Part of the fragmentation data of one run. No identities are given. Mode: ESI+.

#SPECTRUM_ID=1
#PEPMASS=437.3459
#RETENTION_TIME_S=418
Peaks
  81.070 | 61
  87.057 | 52
  93.070 | 52
  110.072 | 177
  112.087 | 97
  113.075 | 61
  116.069 | 168
  123.119 | 54
  125.095 | 48
  128.114 | 57
  136.076 | 57
  139.110 | 54
  144.979 | 59
  158.091 | 130
  165.127 | 57
  165.826 | 57
  183.077 | 52
  207.147 | 85
  208.127 | 71
  219.211 | 52
  233.858 | 50
  244.139 | 52
  275.198 | 74
  296.101 | 54
  296.144 | 67
  303.193 | 50
  321.209 | 71
  323.183 | 55
  347.654 | 80
  351.182 | 61
  393.185 | 50
  400.289 | 50
  417.265 | 50
  420.326 | 92
  435.312 | 52
  437.344 | 999

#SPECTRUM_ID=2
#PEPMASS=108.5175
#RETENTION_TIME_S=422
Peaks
  87.004 | 913
  89.013 | 828
  98.019 | 999
  99.012 | 685

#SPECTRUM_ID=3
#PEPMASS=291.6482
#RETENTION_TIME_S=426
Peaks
  104.106 | 856
  125.003 | 595
  128.996 | 523
  130.109 | 595
  131.062 | 832
  137.132 | 476
  145.085 | 619
  149.095 | 619
  151.113 | 832
  152.111 | 642
  154.126 | 904
  158.113 | 476
  159.074 | 832
  172.058 | 523
  172.953 | 476
  173.000 | 547
  179.106 | 476
  181.966 | 476
  184.069 | 785
  203.885 | 500
  219.138 | 452
  230.997 | 761
  231.147 | 547
  240.094 | 999
  241.002 | 880
  245.227 | 832
  250.192 | 476
  252.966 | 476
  253.105 | 761
  257.235 | 500
  269.107 | 523
  269.219 | 809
  270.119 | 571
  273.191 | 476
  275.160 | 452
  279.151 | 832

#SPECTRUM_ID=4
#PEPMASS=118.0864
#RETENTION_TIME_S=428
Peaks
  94.943 | 62
  118.087 | 999

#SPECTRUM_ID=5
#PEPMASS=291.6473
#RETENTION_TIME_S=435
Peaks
  80.062 | 605
  104.104 | 841
  135.119 | 999
  135.968 | 631
  141.088 | 736
  162.952 | 710
  178.131 | 973
  187.084 | 789
  197.054 | 526
  211.969 | 552
  216.091 | 631
  221.159 | 473
  223.127 | 421
  224.106 | 736
  231.105 | 789
  237.160 | 368
  248.906 | 631
  254.990 | 421
  258.200 | 841
  261.163 | 841
  267.131 | 447
  270.147 | 683
  273.197 | 999
  276.866 | 526
  286.160 | 683
  290.144 | 683

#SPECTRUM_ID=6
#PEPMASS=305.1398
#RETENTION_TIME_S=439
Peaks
  91.055 | 258
  153.995 | 92
  163.146 | 112
  169.054 | 99
  175.078 | 92
  181.035 | 156
  182.090 | 99
  184.122 | 129
  187.073 | 109
  201.097 | 136
  202.103 | 102
  208.102 | 95
  209.107 | 204
  210.114 | 119
  215.108 | 435
  216.113 | 177
  222.108 | 99
  229.104 | 177
  234.115 | 262
  239.118 | 160
  245.132 | 122
  246.125 | 143
  252.128 | 149
  265.129 | 136
  266.125 | 353
  267.139 | 133
  275.133 | 999
  284.152 | 105
  287.126 | 455
  288.130 | 251
  294.118 | 102
  305.141 | 550

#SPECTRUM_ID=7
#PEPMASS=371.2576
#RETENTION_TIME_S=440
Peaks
  85.011 | 51
  86.096 | 46
  105.073 | 48
  107.085 | 56
  121.101 | 73
  123.080 | 43
  130.047 | 43
  138.139 | 43
  143.084 | 48
  159.123 | 89
  161.096 | 109
  162.105 | 45
  163.114 | 64
  167.112 | 41
  173.079 | 41
  173.093 | 64
  175.113 | 157
  195.139 | 81
  199.159 | 63
  219.171 | 49
  235.165 | 120
  248.851 | 61
  249.130 | 46
  260.240 | 46
  277.212 | 74
  279.172 | 46
  313.180 | 43
  313.216 | 61
  335.241 | 143
  350.200 | 46
  351.257 | 99
  352.256 | 46
  353.241 | 101
  353.266 | 46
  353.302 | 46
  371.259 | 999

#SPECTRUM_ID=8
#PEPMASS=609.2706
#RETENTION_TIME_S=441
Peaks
  104.104 | 26
  123.117 | 64
  126.024 | 30
  151.077 | 29
  152.073 | 33
  184.069 | 36
  187.152 | 25
  193.045 | 28
  215.145 | 24
  279.235 | 33
  416.303 | 38
  419.226 | 25
  431.296 | 42
  432.112 | 24
  453.210 | 26
  496.383 | 25
  497.357 | 49
  506.257 | 25
  535.220 | 30
  536.237 | 25
  543.811 | 29
  544.238 | 27
  550.252 | 118
  551.235 | 29
  551.264 | 41
  560.080 | 29
  575.321 | 41
  576.614 | 33
  589.412 | 25
  591.302 | 33
  594.331 | 25
  606.334 | 29
  607.282 | 37
  607.377 | 88
  607.432 | 28
  609.272 | 999

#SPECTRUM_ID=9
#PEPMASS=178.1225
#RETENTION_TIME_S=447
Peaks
  95.086 | 124
  102.947 | 109
  119.052 | 132
  121.021 | 93
  151.067 | 120
  153.936 | 74
  156.050 | 101
  178.121 | 999

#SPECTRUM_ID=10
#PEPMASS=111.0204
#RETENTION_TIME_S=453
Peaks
  87.003 | 208
  88.003 | 271
  89.002 | 140
  96.010 | 267
  97.009 | 999
  98.007 | 81
  99.014 | 312
  100.011 | 298
  105.013 | 167
  106.010 | 217
  107.025 | 190
  109.079 | 113

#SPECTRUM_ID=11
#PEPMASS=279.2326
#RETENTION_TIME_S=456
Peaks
  81.055 | 136
  81.069 | 377
  95.088 | 114
  97.101 | 88
  99.079 | 92
  104.103 | 92
  107.083 | 131
  109.100 | 118
  124.999 | 118
  133.033 | 127
  141.085 | 101
  144.095 | 96
  147.066 | 149
  154.942 | 96
  158.967 | 88
  159.102 | 83
  164.151 | 171
  173.129 | 158
  184.073 | 219
  192.145 | 114
  195.948 | 158
  209.170 | 175
  239.764 | 131
  245.227 | 136
  247.908 | 127
  249.299 | 127
  261.216 | 114
  263.203 | 149
  264.171 | 96
  266.098 | 136
  268.151 | 149
  269.156 | 180
  273.153 | 88
  276.047 | 101
  277.116 | 197
  279.230 | 999

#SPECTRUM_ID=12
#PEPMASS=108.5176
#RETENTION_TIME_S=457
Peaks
  87.003 | 999
  88.955 | 532
  94.016 | 483
  107.017 | 500

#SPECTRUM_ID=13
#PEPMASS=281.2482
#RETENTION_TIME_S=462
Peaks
  81.070 | 241
  83.077 | 223
  83.085 | 232
  84.032 | 473
  95.083 | 526
  97.099 | 303
  99.082 | 473
  104.111 | 428
  105.075 | 321
  112.994 | 348
  119.080 | 205
  125.001 | 259
  130.097 | 187
  154.943 | 500
  162.949 | 285
  169.048 | 285
  172.955 | 196
  174.901 | 241
  184.072 | 999
  189.030 | 250
  192.954 | 285
  197.193 | 223
  200.875 | 196
  207.181 | 321
  209.098 | 187
  228.975 | 526
  230.155 | 214
  244.020 | 250
  259.870 | 259
  259.899 | 205
  263.236 | 196
  268.149 | 446
  269.134 | 205
  273.176 | 285
  281.247 | 758

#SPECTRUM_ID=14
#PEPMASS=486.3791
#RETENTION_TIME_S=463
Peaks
  83.012 | 23
  85.029 | 41
  121.105 | 44
  123.026 | 21
  126.136 | 21
  135.116 | 30
  144.103 | 24
  149.131 | 32
  177.163 | 21
  179.067 | 21
  184.075 | 32
  185.077 | 31
  197.127 | 27
  201.172 | 34
  217.036 | 30
  251.241 | 30
  259.204 | 30
  305.145 | 22
  312.234 | 23
  313.271 | 129
  314.278 | 45
  315.260 | 89
  323.257 | 49
  341.279 | 22
  353.252 | 23
  359.250 | 73
  386.437 | 24
  433.307 | 51
  441.773 | 22
  444.248 | 21
  476.299 | 22
  483.288 | 22
  483.363 | 45
  484.357 | 52
  484.801 | 23
  486.379 | 999

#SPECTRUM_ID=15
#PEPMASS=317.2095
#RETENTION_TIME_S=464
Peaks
  104.106 | 63
  113.041 | 59
  145.016 | 68
  147.093 | 42
  181.104 | 75
  189.122 | 49
  193.131 | 56
  199.964 | 47
  209.140 | 70
  221.142 | 47
  253.195 | 37
  279.195 | 42
  304.685 | 59
  307.156 | 40
  313.194 | 40
  314.947 | 75
  315.285 | 54
  317.207 | 999

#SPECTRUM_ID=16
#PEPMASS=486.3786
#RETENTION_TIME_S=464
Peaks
  76.023 | 25
  81.066 | 31
  85.031 | 87
  119.084 | 27
  122.028 | 33
  125.006 | 32
  125.063 | 27
  130.049 | 52
  149.135 | 39
  153.162 | 28
  155.012 | 27
  159.124 | 28
  164.037 | 43
  167.065 | 26
  183.035 | 53
  198.161 | 32
  201.164 | 38
  205.159 | 46
  251.239 | 70
  269.245 | 36
  279.230 | 46
  285.214 | 28
  313.225 | 26
  313.274 | 344
  314.270 | 59
  315.268 | 62
  321.148 | 26
  331.288 | 34
  353.267 | 31
  359.260 | 55
  362.243 | 29
  449.259 | 27
  483.345 | 33
  484.269 | 35
  484.363 | 26
  486.380 | 999

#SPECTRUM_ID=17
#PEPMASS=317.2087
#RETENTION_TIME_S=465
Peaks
  81.072 | 53
  86.097 | 154
  111.115 | 48
  123.080 | 70
  155.092 | 51
  167.041 | 67
  171.822 | 93
  177.025 | 93
  187.113 | 67
  187.139 | 48
  197.099 | 101
  202.063 | 104
  214.125 | 93
  220.998 | 59
  240.098 | 45
  243.100 | 73
  254.081 | 59
  256.008 | 51
  263.238 | 115
  264.155 | 48
  264.240 | 51
  288.124 | 67
  295.137 | 81
  301.186 | 59
  304.184 | 95
  307.155 | 59
  309.121 | 45
  311.158 | 51
  311.189 | 79
  315.183 | 65
  315.280 | 59
  317.210 | 999

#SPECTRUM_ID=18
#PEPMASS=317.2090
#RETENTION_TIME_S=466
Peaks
  84.080 | 54
  107.085 | 54
  119.085 | 168
  139.040 | 137
  145.063 | 60
  147.114 | 102
  158.992 | 91
  180.031 | 51
  193.046 | 63
  203.035 | 74
  210.092 | 74
  211.149 | 77
  215.016 | 68
  228.161 | 57
  239.078 | 74
  243.131 | 74
  257.987 | 68
  263.135 | 51
  274.029 | 65
  285.050 | 102
  288.145 | 105
  299.142 | 60
  317.207 | 999

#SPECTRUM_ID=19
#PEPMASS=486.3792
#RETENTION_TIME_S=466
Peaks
  85.028 | 75
  104.104 | 42
  144.100 | 57
  145.103 | 42
  155.021 | 35
  164.039 | 52
  171.121 | 35
  171.133 | 47
  173.022 | 73
  173.126 | 49
  188.951 | 36
  195.137 | 35
  233.119 | 39
  237.071 | 42
  251.238 | 64
  269.166 | 37
  277.219 | 45
  285.217 | 59
  313.274 | 999
  314.288 | 167
  315.254 | 69
  323.252 | 40
  325.251 | 60
  328.201 | 37
  330.706 | 37
  353.271 | 72
  357.298 | 36
  359.253 | 79
  360.257 | 41
  381.268 | 40
  393.230 | 41
  423.296 | 36
  449.273 | 65
  450.267 | 45
  467.281 | 71
  486.378 | 735

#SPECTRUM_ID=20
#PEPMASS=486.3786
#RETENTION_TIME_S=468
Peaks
  85.026 | 60
  95.089 | 66
  122.025 | 130
  130.050 | 94
  135.117 | 52
  157.050 | 44
  164.020 | 44
  183.042 | 124
  187.109 | 47
  202.024 | 58
  206.995 | 52
  222.136 | 55
  233.222 | 44
  241.114 | 52
  261.183 | 55
  277.213 | 62
  313.273 | 999
  314.275 | 224
  315.263 | 52
  323.256 | 56
  327.171 | 47
  330.301 | 53
  353.266 | 69
  359.255 | 165
  377.661 | 65
  393.121 | 46
  407.331 | 49
  440.236 | 46
  449.212 | 56
  449.264 | 195
  449.328 | 50
  467.283 | 165
  472.350 | 49
  483.371 | 134
  484.252 | 125
  486.381 | 832

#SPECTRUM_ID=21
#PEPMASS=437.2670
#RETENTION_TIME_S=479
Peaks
  93.073 | 100
  95.084 | 222
  121.069 | 107
  121.098 | 119
  131.072 | 107
  131.118 | 130
  142.026 | 100
  149.130 | 153
  155.009 | 249
  159.119 | 122
  164.039 | 115
  169.086 | 115
  173.023 | 100
  178.153 | 115
  179.140 | 142
  183.041 | 578
  187.111 | 119
  197.081 | 107
  201.050 | 153
  215.186 | 115
  237.115 | 142
  251.133 | 134
  266.281 | 207
  275.150 | 103
  284.271 | 122
  294.112 | 107
  311.260 | 999
  312.181 | 142
  312.263 | 188
  325.183 | 130
  365.131 | 103
  393.222 | 119
  419.261 | 142
  420.306 | 134
  421.297 | 119
  428.155 | 130

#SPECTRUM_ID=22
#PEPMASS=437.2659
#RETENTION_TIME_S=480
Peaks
  111.079 | 61
  113.067 | 83
  127.014 | 103
  159.117 | 76
  163.078 | 125
  173.021 | 88
  183.041 | 553
  191.075 | 88
  191.187 | 81
  197.078 | 157
  199.953 | 69
  209.152 | 115
  217.161 | 69
  219.206 | 71
  221.055 | 69
  231.103 | 69
  235.127 | 59
  235.166 | 137
  252.765 | 78
  277.216 | 59
  291.101 | 76
  305.129 | 69
  307.143 | 66
  311.260 | 999
  312.266 | 208
  353.186 | 59
  374.272 | 61
  397.194 | 71
  398.382 | 61
  399.218 | 73
  418.224 | 61
  418.665 | 83
  419.249 | 360
  419.310 | 166
  427.297 | 61
  437.268 | 98

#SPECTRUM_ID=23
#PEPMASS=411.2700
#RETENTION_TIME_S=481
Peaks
  91.053 | 89
  93.068 | 82
  117.044 | 109
  121.102 | 105
  131.052 | 105
  141.012 | 120
  143.071 | 93
  147.080 | 82
  149.088 | 105
  159.100 | 105
  160.115 | 82
  161.053 | 101
  162.935 | 86
  173.104 | 82
  176.054 | 89
  183.121 | 128
  187.144 | 117
  201.000 | 78
  209.061 | 109
  209.093 | 97
  247.111 | 78
  276.229 | 117
  285.241 | 167
  301.030 | 86
  307.133 | 78
  325.132 | 78
  327.250 | 78
  331.142 | 179
  331.259 | 101
  364.672 | 82
  375.260 | 86
  396.319 | 78
  397.299 | 74
  404.198 | 128
  409.231 | 128
  411.271 | 999

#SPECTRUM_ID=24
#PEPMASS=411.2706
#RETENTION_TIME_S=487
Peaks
  84.046 | 66
  85.029 | 66
  98.988 | 118
  119.071 | 60
  135.120 | 80
  147.116 | 92
  148.045 | 106
  149.063 | 92
  150.064 | 60
  159.029 | 103
  173.100 | 66
  176.107 | 77
  183.043 | 89
  184.048 | 63
  192.887 | 86
  239.149 | 66
  249.223 | 72
  251.231 | 63
  273.178 | 98
  275.055 | 63
  276.223 | 63
  277.197 | 72
  309.176 | 86
  319.207 | 86
  323.221 | 75
  327.196 | 92
  343.221 | 60
  388.674 | 86
  388.752 | 72
  389.235 | 80
  393.240 | 98
  402.676 | 89
  406.276 | 77
  409.182 | 95
  409.293 | 63
  411.270 | 999

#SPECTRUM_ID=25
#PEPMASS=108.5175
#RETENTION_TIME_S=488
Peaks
  86.998 | 108
  89.002 | 87
  89.506 | 43
  98.512 | 999
  108.518 | 47

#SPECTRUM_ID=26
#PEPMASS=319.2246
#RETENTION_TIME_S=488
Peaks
  83.084 | 51
  107.088 | 91
  136.088 | 94
  149.063 | 56
  166.080 | 35
  175.150 | 87
  177.151 | 47
  190.034 | 28
  213.124 | 51
  217.071 | 68
  237.109 | 54
  237.180 | 28
  238.145 | 63
  252.157 | 77
  257.074 | 44
  263.187 | 84
  271.043 | 44
  271.213 | 49
  297.074 | 68
  297.140 | 33
  307.199 | 70
  317.209 | 234
  317.286 | 33
  319.223 | 999

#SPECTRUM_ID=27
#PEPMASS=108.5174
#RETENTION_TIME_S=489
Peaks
  78.998 | 161
  87.004 | 999
  96.010 | 413
  97.009 | 203
  98.015 | 329
  100.940 | 132

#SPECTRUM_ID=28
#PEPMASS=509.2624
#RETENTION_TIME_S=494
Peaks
  104.109 | 86
  121.069 | 57
  125.044 | 42
  139.120 | 65
  148.999 | 240
  157.107 | 55
  161.136 | 44
  171.061 | 44
  171.119 | 47
  175.005 | 42
  201.040 | 46
  208.145 | 60
  231.059 | 46
  244.151 | 55
  280.143 | 47
  283.163 | 54
  326.178 | 47
  334.342 | 49
  339.289 | 73
  339.313 | 54
  347.259 | 49
  357.281 | 54
  361.281 | 58
  365.286 | 43
  385.273 | 183
  389.312 | 44
  427.194 | 53
  459.313 | 43
  461.198 | 62
  469.280 | 44
  506.367 | 78
  506.654 | 47
  507.247 | 145
  507.318 | 64
  507.371 | 51
  509.263 | 999

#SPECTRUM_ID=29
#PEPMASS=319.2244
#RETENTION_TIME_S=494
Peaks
  77.004 | 47
  119.087 | 74
  130.095 | 84
  153.084 | 105
  177.125 | 124
  183.033 | 81
  201.127 | 65
  213.113 | 56
  219.941 | 71
  258.966 | 81
  269.108 | 87
  272.207 | 59
  276.936 | 34
  282.256 | 65
  304.002 | 53
  307.138 | 102
  317.073 | 109
  317.186 | 53
  319.223 | 999

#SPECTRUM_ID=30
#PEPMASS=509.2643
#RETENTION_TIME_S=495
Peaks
  81.072 | 57
  109.101 | 48
  119.086 | 63
  127.015 | 63
  129.052 | 51
  149.000 | 137
  155.086 | 42
  170.981 | 58
  183.042 | 69
  184.075 | 136
  185.131 | 38
  201.053 | 79
  203.181 | 38
  212.112 | 43
  220.144 | 51
  254.235 | 45
  269.229 | 58
  270.185 | 53
  291.192 | 51
  301.150 | 54
  315.242 | 51
  339.281 | 45
  350.701 | 41
  361.271 | 97
  366.183 | 48
  385.268 | 85
  461.205 | 47
  488.262 | 41
  492.383 | 42
  504.254 | 47
  506.257 | 59
  506.351 | 89
  507.251 | 208
  507.301 | 350
  507.353 | 77
  509.261 | 999

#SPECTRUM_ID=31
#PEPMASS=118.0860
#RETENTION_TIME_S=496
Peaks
  94.942 | 50
  118.086 | 999

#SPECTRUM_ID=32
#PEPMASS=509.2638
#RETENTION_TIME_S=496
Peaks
  79.052 | 34
  91.053 | 32
  104.116 | 48
  111.079 | 38
  120.082 | 29
  131.086 | 45
  133.099 | 43
  135.114 | 38
  145.102 | 93
  148.995 | 181
  177.116 | 29
  183.045 | 63
  197.135 | 31
  199.143 | 35
  207.137 | 33
  225.994 | 30
  265.201 | 37
  303.187 | 53
  305.249 | 35
  313.267 | 37
  339.290 | 32
  348.262 | 31
  383.255 | 46
  385.273 | 84
  402.269 | 38
  409.282 | 31
  421.223 | 30
  422.267 | 46
  423.197 | 39
  437.312 | 35
  482.768 | 32
  489.367 | 70
  506.362 | 65
  507.243 | 136
  507.292 | 146
  509.264 | 999

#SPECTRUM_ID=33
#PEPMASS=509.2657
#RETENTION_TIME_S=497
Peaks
  104.106 | 65
  107.085 | 52
  119.087 | 68
  121.100 | 87
  127.014 | 115
  129.102 | 46
  131.083 | 51
  145.026 | 47
  148.998 | 305
  165.123 | 47
  170.980 | 84
  183.010 | 55
  183.040 | 54
  184.071 | 103
  199.114 | 47
  201.056 | 81
  226.180 | 51
  229.157 | 60
  267.192 | 47
  268.132 | 51
  281.195 | 54
  334.281 | 49
  339.296 | 85
  341.301 | 47
  344.257 | 49
  361.273 | 85
  385.271 | 63
  386.273 | 54
  401.264 | 100
  434.876 | 52
  444.360 | 47
  488.331 | 52
  506.360 | 51
  507.238 | 153
  507.305 | 303
  509.263 | 999

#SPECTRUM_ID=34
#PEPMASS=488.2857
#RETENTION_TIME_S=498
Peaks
  91.054 | 57
  93.069 | 106
  95.083 | 107
  97.066 | 48
  98.985 | 97
  119.084 | 129
  121.102 | 62
  123.117 | 36
  127.016 | 150
  133.100 | 84
  147.118 | 44
  148.999 | 126
  155.009 | 105
  165.090 | 51
  171.124 | 39
  175.148 | 69
  183.041 | 118
  184.042 | 55
  185.133 | 65
  201.052 | 165
  203.179 | 118
  269.226 | 99
  279.207 | 35
  287.236 | 200
  288.242 | 87
  325.272 | 64
  337.272 | 58
  338.277 | 62
  361.274 | 999
  362.229 | 36
  362.278 | 328
  469.262 | 35
  485.263 | 358
  485.308 | 65
  485.782 | 37
  486.265 | 181

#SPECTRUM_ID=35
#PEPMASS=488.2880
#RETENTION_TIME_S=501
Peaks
  81.066 | 77
  93.071 | 146
  95.085 | 129
  98.982 | 126
  119.086 | 64
  121.100 | 62
  127.014 | 198
  129.055 | 85
  147.116 | 74
  148.999 | 214
  149.096 | 66
  149.136 | 71
  155.009 | 123
  161.135 | 83
  175.149 | 104
  183.044 | 557
  187.149 | 67
  201.054 | 350
  203.137 | 74
  203.176 | 131
  204.183 | 101
  243.215 | 93
  245.226 | 107
  259.250 | 81
  269.224 | 374
  287.238 | 402
  288.240 | 267
  337.276 | 140
  361.270 | 999
  362.274 | 289
  469.276 | 123
  485.266 | 877
  485.323 | 110
  486.207 | 82
  486.267 | 426
  486.316 | 81

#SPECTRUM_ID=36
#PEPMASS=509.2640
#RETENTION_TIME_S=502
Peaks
  79.052 | 44
  93.067 | 44
  119.088 | 60
  127.019 | 85
  133.105 | 49
  135.123 | 47
  148.998 | 244
  155.011 | 54
  169.103 | 44
  183.041 | 74
  193.139 | 44
  203.143 | 52
  218.103 | 60
  227.186 | 65
  243.091 | 47
  279.186 | 58
  291.173 | 44
  301.221 | 47
  303.249 | 47
  325.206 | 46
  383.261 | 47
  385.276 | 76
  401.268 | 52
  405.291 | 50
  412.072 | 47
  431.758 | 54
  471.321 | 44
  484.927 | 44
  490.320 | 61
  491.252 | 63
  501.316 | 49
  506.348 | 74
  507.254 | 257
  507.325 | 192
  507.371 | 80
  509.262 | 999

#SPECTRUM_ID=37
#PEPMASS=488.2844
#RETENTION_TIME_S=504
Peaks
  93.069 | 126
  98.986 | 199
  105.072 | 84
  107.085 | 95
  113.064 | 90
  119.086 | 92
  121.100 | 63
  123.117 | 101
  127.016 | 262
  129.058 | 174
  131.086 | 61
  133.101 | 95
  149.000 | 139
  155.010 | 132
  183.039 | 222
  199.146 | 65
  201.051 | 147
  203.178 | 80
  241.961 | 67
  245.160 | 71
  245.225 | 115
  259.241 | 61
  269.224 | 248
  287.203 | 67
  287.233 | 332
  288.243 | 145
  337.269 | 157
  358.245 | 61
  361.276 | 999
  362.276 | 157
  363.284 | 65
  435.304 | 69
  485.264 | 976
  486.228 | 107
  486.266 | 624
  486.325 | 95

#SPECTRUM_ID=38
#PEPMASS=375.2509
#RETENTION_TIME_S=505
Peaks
  86.096 | 63
  93.070 | 79
  107.087 | 63
  117.072 | 63
  120.079 | 45
  122.081 | 63
  131.086 | 66
  141.086 | 55
  161.096 | 100
  175.118 | 55
  175.135 | 37
  184.076 | 68
  189.209 | 39
  204.183 | 58
  213.168 | 58
  236.908 | 60
  241.076 | 58
  251.014 | 63
  285.072 | 60
  305.113 | 58
  310.282 | 42
  313.168 | 92
  315.711 | 79
  321.149 | 63
  322.074 | 76
  350.915 | 39
  353.143 | 68
  365.194 | 63
  365.694 | 68
  373.353 | 66
  375.251 | 999

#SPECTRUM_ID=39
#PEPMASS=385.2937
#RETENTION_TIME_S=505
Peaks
  109.100 | 70
  110.072 | 48
  119.016 | 35
  135.110 | 48
  151.116 | 33
  158.991 | 41
  232.074 | 41
  232.988 | 29
  243.830 | 54
  251.239 | 39
  258.041 | 48
  262.941 | 64
  265.142 | 52
  270.239 | 33
  291.076 | 29
  296.960 | 73
  304.059 | 60
  307.096 | 56
  313.211 | 60
  314.320 | 37
  335.266 | 35
  341.143 | 35
  349.271 | 46
  363.116 | 37
  363.689 | 37
  375.193 | 25
  381.403 | 29
  383.194 | 75
  383.336 | 37
  383.771 | 54
  385.288 | 999

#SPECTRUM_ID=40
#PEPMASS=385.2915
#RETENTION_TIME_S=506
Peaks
  99.081 | 73
  111.116 | 105
  116.113 | 101
  130.077 | 98
  134.063 | 82
  145.070 | 67
  148.061 | 212
  149.080 | 101
  161.095 | 57
  174.056 | 67
  201.068 | 79
  206.004 | 57
  219.911 | 70
  223.161 | 76
  229.187 | 86
  260.067 | 67
  264.249 | 44
  266.171 | 51
  278.222 | 51
  281.299 | 54
  282.282 | 67
  303.200 | 79
  320.153 | 57
  326.165 | 136
  331.206 | 79
  336.120 | 86
  339.673 | 67
  347.254 | 57
  353.694 | 92
  354.208 | 73
  360.186 | 105
  368.350 | 57
  369.310 | 44
  370.282 | 60
  383.199 | 63
  385.295 | 999

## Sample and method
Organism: Mus musculus
Instrument: maXis
Study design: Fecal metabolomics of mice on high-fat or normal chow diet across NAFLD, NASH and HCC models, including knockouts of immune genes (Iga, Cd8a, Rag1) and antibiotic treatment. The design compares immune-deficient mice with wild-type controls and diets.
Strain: C57Bl/6
Antibiotics: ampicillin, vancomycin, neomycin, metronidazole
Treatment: high-fat diet
Method: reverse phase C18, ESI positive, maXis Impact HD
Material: feces
Health: NASH, obesity, HCC, ABX
Extract: ethanol-water (9:1)
Time: 11 months
Data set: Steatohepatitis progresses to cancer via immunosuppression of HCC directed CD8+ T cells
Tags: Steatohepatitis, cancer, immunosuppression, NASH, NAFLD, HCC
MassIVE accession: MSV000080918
